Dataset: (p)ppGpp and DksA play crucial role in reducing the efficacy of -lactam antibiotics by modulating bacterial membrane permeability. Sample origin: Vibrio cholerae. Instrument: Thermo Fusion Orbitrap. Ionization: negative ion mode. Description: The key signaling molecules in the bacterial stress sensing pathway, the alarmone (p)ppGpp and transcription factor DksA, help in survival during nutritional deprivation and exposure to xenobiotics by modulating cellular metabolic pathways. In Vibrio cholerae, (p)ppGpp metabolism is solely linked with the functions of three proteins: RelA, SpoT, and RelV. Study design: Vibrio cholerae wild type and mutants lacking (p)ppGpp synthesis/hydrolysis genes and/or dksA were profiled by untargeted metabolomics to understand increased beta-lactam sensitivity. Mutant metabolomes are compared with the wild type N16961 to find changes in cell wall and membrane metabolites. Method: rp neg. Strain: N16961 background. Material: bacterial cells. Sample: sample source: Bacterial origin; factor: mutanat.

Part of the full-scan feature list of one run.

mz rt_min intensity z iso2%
292.966 1.32 2.4e4 - -
216.031 1.32 2.3e4 - -
130.051 1.32 1.3e4 - -
118.051 1.32 7.8e3 - -
114.019 1.32 7.8e3 - -
185.866 1.32 6.7e3 - -
731.008 1.32 6.5e3 - -
133.050 1.32 3.9e3 - -
163.040 1.32 3.8e3 - -
248.078 1.32 3.3e3 - -
307.075 1.32 2.8e3 - -
308.099 1.35 1.4e4 - -
700.078 1.35 1.1e4 - -
293.974 1.35 1.1e4 - -
259.019 1.35 5.8e3 - -
328.059 1.38 3.5e4 - -
307.080 1.38 3.2e4 - -
325.089 1.38 1.8e4 - -
335.943 1.38 1.3e4 - -
141.868 1.38 9.0e3 - -
448.928 1.38 8.9e3 - -
136.863 1.38 7.6e3 - -
396.046 1.38 6.0e3 - -
188.861 1.38 5.3e3 - -
214.893 1.38 5.3e3 - -
205.023 1.38 5.2e3 - -
587.030 1.38 4.7e3 - -
391.054 1.38 4.0e3 - -
93.046 1.38 3.9e3 - -
251.983 1.41 3.3e4 - -
269.956 1.41 3.0e4 - -
294.892 1.41 3.0e4 - -
258.000 1.41 2.9e4 - -
256.005 1.41 2.8e4 - -
283.999 1.41 2.3e4 - -
352.907 1.41 2.1e4 - -
302.924 1.41 2.0e4 - -
333.982 1.41 2.0e4 - -
362.935 1.41 1.9e4 - -
240.924 1.41 1.8e4 - -
308.958 1.41 1.8e4 - -
286.861 1.41 1.8e4 - -
221.950 1.41 1.8e4 - -
380.940 1.41 1.7e4 - -
274.917 1.41 1.6e4 - -
274.929 1.41 1.6e4 - -
250.953 1.41 1.5e4 - -
329.943 1.41 1.5e4 - -
335.026 1.41 1.3e4 - -
264.900 1.41 1.2e4 - -
181.980 1.41 1.2e4 - -
242.888 1.41 1.2e4 - -
166.051 1.41 1.2e4 - -
271.951 1.41 1.1e4 - -
325.987 1.41 1.1e4 - -
236.005 1.41 1.1e4 - -
205.986 1.41 1.1e4 - -
286.946 1.41 1.1e4 - -
247.897 1.41 1.0e4 - -
241.984 1.41 1.0e4 - -
257.926 1.41 9.4e3 - -
284.945 1.41 9.4e3 - -
232.859 1.41 9.2e3 - -
346.872 1.41 9.1e3 - -
389.979 1.41 7.7e3 - -
249.895 1.41 7.0e3 - -
78.035 1.41 7.0e3 - -
304.921 1.41 6.8e3 - -
369.922 1.41 6.6e3 - -
261.942 1.41 6.3e3 - -
240.903 1.41 6.1e3 - -
199.887 1.41 5.9e3 - -
305.987 1.41 5.6e3 - -
126.881 1.41 5.3e3 - -
143.865 1.41 5.1e3 - -
153.900 1.41 5.1e3 - -
160.893 1.41 4.9e3 - -
192.959 1.41 4.7e3 - -
244.885 1.41 4.7e3 - -
146.934 1.41 4.4e3 - -
276.914 1.41 3.9e3 - -
384.883 1.41 3.6e3 - -
150.934 1.41 2.8e3 - -
129.019 1.44 3.3e4 - -
303.936 1.44 1.5e4 - -
197.890 1.44 1.4e4 - -
319.970 1.44 1.3e4 - -
282.841 1.44 1.2e4 - -
319.914 1.44 9.9e3 - -
429.880 1.44 9.4e3 - -
352.945 1.44 7.9e3 - -
337.943 1.44 7.5e3 - -
305.931 1.44 7.2e3 - -
246.865 1.44 6.1e3 - -
217.850 1.44 4.4e3 - -
168.836 1.44 4.3e3 - -
212.885 1.44 3.9e3 - -
199.098 1.44 3.8e3 - -
141.019 1.44 3.5e3 - -
216.877 1.47 1.8e4 - -
143.935 1.47 1.2e4 - -
224.909 1.47 1.0e4 - -
218.067 1.47 6.5e3 - -
165.894 1.47 3.1e3 - -
134.865 1.50 2.1e4 - -
260.916 1.50 1.3e4 - -
90.995 1.50 1.2e4 - -
309.857 1.50 1.2e4 - -
317.831 1.50 9.9e3 - -
91.235 1.50 6.8e3 - -
284.838 1.50 6.5e3 - -
186.898 1.50 6.2e3 - -
209.935 1.50 5.5e3 - -
292.945 1.50 5.1e3 - -
156.030 1.53 2.1e4 - -
148.919 1.53 1.8e4 - -
241.899 1.53 1.8e4 - -
205.936 1.53 1.7e4 - -
150.983 1.53 1.7e4 - -
209.919 1.53 1.4e4 - -
136.863 1.53 1.0e4 - -
328.904 1.53 8.4e3 - -
273.121 1.53 5.3e3 - -
159.887 1.53 5.2e3 - -
247.893 1.53 5.0e3 - -
85.029 1.53 4.5e3 - -
370.886 1.53 4.3e3 - -
165.929 1.53 4.0e3 - -
511.793 1.53 3.7e3 - -
343.894 1.53 3.6e3 - -
186.934 1.53 2.7e3 - -
233.931 1.56 3.4e4 - -
179.936 1.56 2.4e4 - -
163.941 1.56 2.1e4 - -
259.007 1.56 2.0e4 - -
216.880 1.56 1.7e4 - -
232.932 1.56 1.5e4 - -
134.866 1.56 1.4e4 - -
99.926 1.56 1.3e4 - -
91.014 1.56 1.3e4 - -
424.818 1.56 9.3e3 - -
187.025 1.56 8.6e3 - -
319.984 1.56 8.2e3 - -
182.919 1.56 8.2e3 - -
228.905 1.56 7.8e3 - -
223.902 1.56 5.8e3 - -
117.936 1.56 4.9e3 - -
330.899 1.56 4.2e3 - -
396.891 1.56 4.1e3 - -
148.950 1.56 3.8e3 - -
232.945 1.56 3.8e3 - -
297.979 1.56 3.7e3 - -
428.958 1.56 2.5e3 - -
245.895 1.59 3.3e4 - -
149.045 1.59 2.0e4 - -
307.856 1.59 1.5e4 - -
280.989 1.59 1.4e4 - -
198.936 1.59 1.3e4 - -
173.009 1.59 1.1e4 - -
167.021 1.59 8.6e3 - -
199.941 1.59 6.7e3 - -
311.852 1.59 5.9e3 - -
287.942 1.59 5.5e3 - -
203.104 1.59 5.5e3 - -
279.908 1.59 5.4e3 - -
377.844 1.59 4.7e3 - -
203.056 1.59 4.5e3 - -
232.989 1.59 4.3e3 - -
125.024 1.59 3.0e3 - -
257.044 1.62 2.7e4 - -
224.921 1.62 2.0e4 - -
226.909 1.62 1.8e4 - -
357.924 1.62 1.8e4 - -
420.841 1.62 1.4e4 - -
213.002 1.62 1.1e4 - -
191.855 1.62 1.1e4 - -
245.947 1.62 9.9e3 - -
188.933 1.62 8.6e3 - -
275.997 1.62 7.5e3 - -
208.932 1.62 7.1e3 - -
310.931 1.62 6.7e3 - -
134.988 1.62 5.7e3 - -
309.880 1.62 5.5e3 - -
345.932 1.62 4.7e3 - -
218.876 1.62 4.4e3 - -
244.986 1.62 4.1e3 - -
163.913 1.62 3.7e3 - -
297.827 1.62 3.4e3 - -
312.927 1.62 3.4e3 - -
306.927 1.62 3.3e3 - -
236.930 1.64 2.4e4 - -
243.062 1.64 2.1e4 - -
284.063 1.64 1.8e4 - -
245.114 1.64 1.7e4 - -
203.937 1.64 1.1e4 - -
232.083 1.64 9.4e3 - -
209.949 1.64 8.7e3 - -
259.041 1.64 6.8e3 - -
263.958 1.64 5.6e3 - -
350.858 1.64 5.1e3 - -
